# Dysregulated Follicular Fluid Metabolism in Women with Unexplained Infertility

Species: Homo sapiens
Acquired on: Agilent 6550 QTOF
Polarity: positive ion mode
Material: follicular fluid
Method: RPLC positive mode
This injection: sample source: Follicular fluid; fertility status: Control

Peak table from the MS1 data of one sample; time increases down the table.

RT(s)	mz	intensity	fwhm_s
715	894.742	8.7e2	13
715	215.175	7.9e2	13
715	779.593	7.6e2	22
715	998.718	7.3e2	19
718	848.642	2.9e4	30
718	926.806	2.8e4	20
718	577.511	2.0e4	15
718	694.641	1.8e4	23
718	888.790	1.3e4	20
718	603.526	1.2e4	15
718	890.805	1.1e4	16
718	952.819	6.9e3	19
718	882.749	6.7e3	13
718	846.624	4.8e3	36
718	916.820	4.7e3	19
718	950.805	4.4e3	20
718	914.804	4.1e3	20
718	680.625	3.1e3	20
718	907.756	3.1e3	11
718	864.790	2.9e3	16
718	856.633	2.2e3	15
718	594.477	1.0e3	24
721	930.836	3.2e4	19
721	864.638	7.3e3	35
721	954.834	4.9e3	19
721	872.640	3.9e3	35
721	918.833	3.0e3	19
721	890.647	1.2e3	15
724	874.657	1.9e4	32
724	859.586	1.4e3	32
724	624.621	9.2e2	26
728	833.641	1.9e4	47
728	900.672	1.2e4	37
728	866.654	9.2e3	33
728	781.609	7.3e3	41
728	898.652	3.1e3	30
731	902.689	2.8e4	32
731	184.071	2.1e4	87
731	807.624	1.5e4	44
731	842.652	8.0e3	41
731	968.672	1.6e3	66
731	924.652	1.3e3	55
735	868.667	4.6e3	38
735	372.246	3.0e3	301
735	892.667	2.5e3	37
735	358.223	2.0e3	77
735	974.651	1.7e3	53
735	918.676	1.6e3	19
735	962.626	1.3e3	35
740	821.637	9.1e3	78
740	648.458	4.1e3	108
740	844.669	4.1e3	47
740	902.594	3.0e3	134
740	930.718	3.0e3	55
740	665.456	2.8e3	145
740	840.555	2.5e3	91
740	928.699	2.3e3	50
740	914.626	1.8e3	61
740	920.696	1.7e3	42
740	883.100	1.6e3	61
740	942.646	1.2e3	22
740	952.675	1.2e3	68
740	921.607	1.1e3	21
740	928.613	9.9e2	38
743	894.683	5.0e3	46
743	752.506	4.3e3	109
743	294.156	1.7e3	21
743	185.071	1.7e3	58
743	737.513	1.6e3	54
743	537.332	1.3e3	46
743	764.469	1.3e3	15
743	494.316	1.1e3	24
746	906.719	3.0e4	46
746	831.696	1.5e4	85
746	870.684	9.3e3	54
746	576.403	5.8e3	105
746	604.433	4.5e3	88
746	560.408	4.3e3	92
746	532.379	4.2e3	121
746	692.484	4.1e3	73
746	896.696	3.1e3	69
746	886.598	2.4e3	131
746	847.070	2.3e3	92
746	806.674	2.2e3	51
746	946.621	2.1e3	85
746	442.104	1.6e3	28
746	959.657	1.6e3	45
746	771.518	1.6e3	61
746	844.585	1.4e3	46
746	926.626	1.3e3	38
746	686.495	1.3e3	40
746	847.675	1.0e3	21
750	828.688	3.8e4	66
750	824.552	3.4e3	158
750	842.572	2.8e3	159
750	930.622	2.4e3	88
750	870.602	2.4e3	97
750	932.733	2.3e3	51
750	826.571	2.0e3	40
750	990.649	1.5e3	61
750	669.410	1.4e3	70
750	676.404	1.3e3	21
750	314.227	1.1e3	24
752	736.510	3.6e3	96
752	516.382	3.3e3	101
752	766.519	2.5e3	20
752	472.356	2.3e3	79
752	649.462	2.2e3	68
752	855.067	2.1e3	71
752	903.587	2.0e3	75
752	929.607	1.4e3	46
752	996.706	1.3e3	58
752	746.514	1.2e3	25
756	620.428	7.4e3	109
756	488.351	2.1e3	77
756	922.712	1.6e3	44
756	734.476	1.5e3	25
756	899.592	1.2e3	32
756	713.437	1.2e3	36
760	840.689	9.2e3	75
760	664.453	7.0e3	148
760	883.721	6.0e3	61
760	805.680	4.8e3	71
760	872.697	3.9e3	74
760	829.530	2.0e3	36
760	820.144	1.7e3	44
760	846.681	1.7e3	58
760	781.029	1.5e3	42
760	666.464	1.5e3	39
760	940.640	1.3e3	45
760	426.351	1.3e3	39
763	858.716	7.9e3	66
763	791.677	6.8e3	69
763	770.513	3.3e3	142
763	854.567	2.6e3	78
763	682.462	2.0e3	54
763	426.314	2.0e3	50
763	833.149	1.7e3	43
763	581.358	1.7e3	52
763	784.017	1.2e3	36
767	887.591	3.1e3	85
767	898.713	3.0e3	66
767	909.737	2.9e3	72
767	863.685	1.9e3	88
767	934.747	1.5e3	36
767	905.109	1.4e3	47
771	834.157	2.4e3	47
771	761.504	1.9e3	32
771	744.495	1.6e3	61
771	948.632	1.2e3	54
775	841.705	2.4e4	53
775	839.685	2.4e4	81
775	843.538	2.4e3	26
775	861.591	2.0e3	93
775	675.433	1.9e3	66
779	859.720	3.8e3	66
779	871.608	2.8e3	57
779	876.578	2.2e3	79
779	697.946	2.1e3	64
779	227.197	2.1e3	80
779	719.959	2.0e3	78
779	634.442	1.9e3	101
779	884.585	1.9e3	64
779	821.147	1.6e3	40
779	772.525	1.5e3	47
782	823.656	3.1e4	63
782	833.699	8.2e3	63
782	741.971	2.1e3	114
782	888.603	1.9e3	76
782	913.109	1.7e3	75
782	725.977	1.7e3	40
786	843.719	1.4e4	50
786	796.522	3.6e3	237
786	889.609	3.5e3	60
786	791.515	2.9e3	135
786	798.543	2.7e3	107
786	846.567	2.7e3	57
786	835.160	2.5e3	36
786	837.165	2.3e3	29
786	904.600	2.2e3	114
786	873.633	2.1e3	50
786	678.469	1.8e3	66
786	858.056	1.8e3	103
786	855.568	1.7e3	81
786	918.599	1.7e3	21
789	777.498	3.6e3	153
789	755.487	3.5e3	139
789	711.462	3.2e3	106
789	905.589	2.7e3	86
789	874.572	2.2e3	72
789	800.518	1.9e3	61
793	868.585	3.4e3	145
793	763.484	2.8e3	142
793	865.531	2.5e3	223
793	697.446	2.5e3	82
793	907.590	2.3e3	59
793	841.636	2.1e3	20
793	877.079	2.0e3	59
793	891.097	1.9e3	98
793	720.446	1.5e3	36
796	315.228	2.9e4	121
796	895.628	1.3e4	46
796	893.611	6.4e3	69
796	881.613	3.7e3	50
796	867.596	3.4e3	93
796	733.472	3.4e3	124
796	882.603	3.1e3	94
796	843.537	2.9e3	139
796	741.471	2.7e3	114
796	910.606	2.0e3	50
796	752.545	1.9e3	67
796	590.418	1.8e3	79
796	828.044	1.5e3	78
799	568.561	6.3e3	239
799	799.519	3.3e3	142
799	822.027	2.9e3	146
799	912.606	2.7e3	99
799	755.988	2.6e3	154
799	747.488	2.5e3	149
799	808.012	2.3e3	111
799	694.415	2.3e3	123
799	956.625	2.1e3	92
799	934.620	2.0e3	111
799	387.176	2.0e3	91
799	750.530	2.0e3	162
803	512.497	1.6e4	168
803	119.084	5.9e3	237
803	953.585	3.7e3	49
803	650.388	2.6e3	161
803	957.625	2.6e3	58
803	532.399	2.4e3	47
803	857.562	2.4e3	221
803	797.527	2.4e3	240
803	719.457	2.4e3	89
803	429.367	2.3e3	100
803	317.242	2.3e3	113
803	951.575	2.3e3	45
803	738.439	2.3e3	124
803	726.488	2.3e3	129
803	360.313	2.2e3	237
803	576.457	2.2e3	145
803	869.083	2.0e3	103
806	461.267	1.8e4	230
806	540.528	1.8e4	193
806	415.206	1.4e4	172
806	858.577	3.8e3	214
806	924.789	3.7e3	136
806	754.526	2.9e3	249
806	854.558	2.6e3	86
806	860.596	2.4e3	271
806	879.570	2.4e3	93
806	689.445	2.4e3	142
806	906.585	2.1e3	53
806	711.962	2.1e3	108
806	851.537	1.8e3	100
806	703.464	1.8e3	85
806	730.943	1.7e3	28
809	904.820	2.1e4	110
809	821.524	3.2e3	152
809	769.501	2.9e3	131
809	275.273	2.9e3	252
809	725.476	2.5e3	142
809	827.541	2.4e3	164
809	876.567	2.3e3	33
809	874.556	2.1e3	42
809	708.931	2.1e3	70
809	734.474	1.6e3	34
813	902.806	3.0e4	99
813	900.790	1.5e4	113
813	878.804	6.1e3	121
813	695.644	5.5e3	124
813	531.400	5.1e3	168
813	637.297	4.3e3	111
813	829.542	3.4e3	198
813	849.548	2.2e3	150
813	766.465	2.2e3	131
813	846.559	2.2e3	32
813	314.227	2.2e3	194
813	400.336	2.2e3	138
813	832.500	2.1e3	36
813	672.403	2.1e3	103
813	848.758	2.1e3	89
813	764.545	1.9e3	28
817	709.505	9.4e3	230
817	928.820	8.5e3	110
817	926.805	7.2e3	124
817	513.500	5.5e3	190
817	774.588	4.2e3	33
817	302.301	3.7e3	226
817	774.468	2.1e3	149
817	844.538	2.0e3	67
817	744.455	2.0e3	57
817	901.577	1.9e3	90
817	841.553	1.8e3	18
817	428.313	1.7e3	77
820	905.824	1.0e4	107
820	432.233	9.7e3	143
820	831.560	4.0e3	206
820	642.558	3.3e3	208
820	819.595	3.1e3	202
820	813.528	2.7e3	67
820	446.249	2.6e3	171
820	730.443	2.6e3	142
820	664.403	2.5e3	96
820	686.417	2.4e3	143
820	642.590	2.4e3	111
820	752.454	2.4e3	133
820	105.068	2.3e3	104
820	850.774	2.1e3	193
820	888.789	2.0e3	88
820	778.514	2.0e3	121
820	952.819	1.9e3	67
820	932.847	1.9e3	70
820	628.491	1.7e3	32
824	694.641	1.1e4	136
824	718.640	8.1e3	143
824	696.370	4.0e3	146
824	640.543	3.6e3	153
824	640.575	2.3e3	196
824	370.290	2.3e3	291
824	890.804	2.1e3	53
824	722.439	2.0e3	100
824	438.363	2.0e3	25
824	426.351	1.7e3	106
829	708.502	2.0e4	226
829	274.270	1.5e4	244
829	474.279	4.0e3	223
829	592.454	4.0e3	131
829	294.156	3.5e3	202
829	304.295	3.0e3	259
829	710.506	2.8e3	269
829	716.428	2.1e3	113
829	692.411	1.9e3	269
829	568.466	1.7e3	175
829	666.602	1.6e3	25
831	540.438	3.6e3	240
831	708.429	2.8e3	154
835	311.228	1.5e4	255
835	484.466	2.7e3	193
835	246.239	2.6e3	240
839	864.513	4.6e3	191
839	462.285	4.2e3	132
839	466.403	3.5e3	230
839	856.571	2.8e3	202
839	554.454	2.1e3	253
839	916.819	2.1e3	103
839	326.218	1.9e3	171
839	888.512	1.7e3	39
843	102.126	2.6e4	191
843	726.550	3.4e3	234
843	890.530	3.0e3	187
843	763.391	1.9e3	50
843	885.534	1.5e3	90
845	832.573	1.7e4	198
845	868.534	3.1e3	201
845	867.533	2.7e3	191
845	842.516	2.6e3	201
849	840.510	6.3e3	188
849	839.503	4.3e3	184
849	290.264	2.0e3	185
849	358.224	1.5e3	31
853	286.212	3.7e3	225
853	892.537	2.5e3	193
853	368.419	1.9e3	148
853	284.290	1.7e3	56
853	344.206	1.7e3	25
855	830.557	7.4e3	206
855	863.509	2.3e3	197
855	559.509	2.0e3	173
860	742.635	1.8e3	32
860	622.614	1.8e3	131
860	463.295	1.4e3	64
863	818.594	5.5e3	223
863	340.236	2.3e3	167
863	764.575	2.1e3	83
863	174.125	1.9e3	64
863	338.220	1.7e3	142
863	716.544	1.6e3	151
863	283.171	1.6e3	17
866	781.546	2.0e4	198
866	743.569	8.9e3	194
866	815.624	8.3e3	134
866	828.542	5.7e3	206
866	886.513	1.7e3	155
866	859.581	1.7e3	89
870	794.596	3.6e4	191
870	103.129	2.2e3	118
870	530.341	1.8e3	169
870	111.079	1.7e3	21
870	860.515	1.5e3	28
870	841.635	1.4e3	26
873	862.503	4.4e3	200
873	509.497	2.8e3	218
873	896.461	2.2e3	159
873	501.304	2.0e3	177
873	910.533	2.0e3	111
873	658.504	1.7e3	153
873	438.350	1.7e3	36
873	684.605	1.6e3	65
877	804.542	1.6e4	194
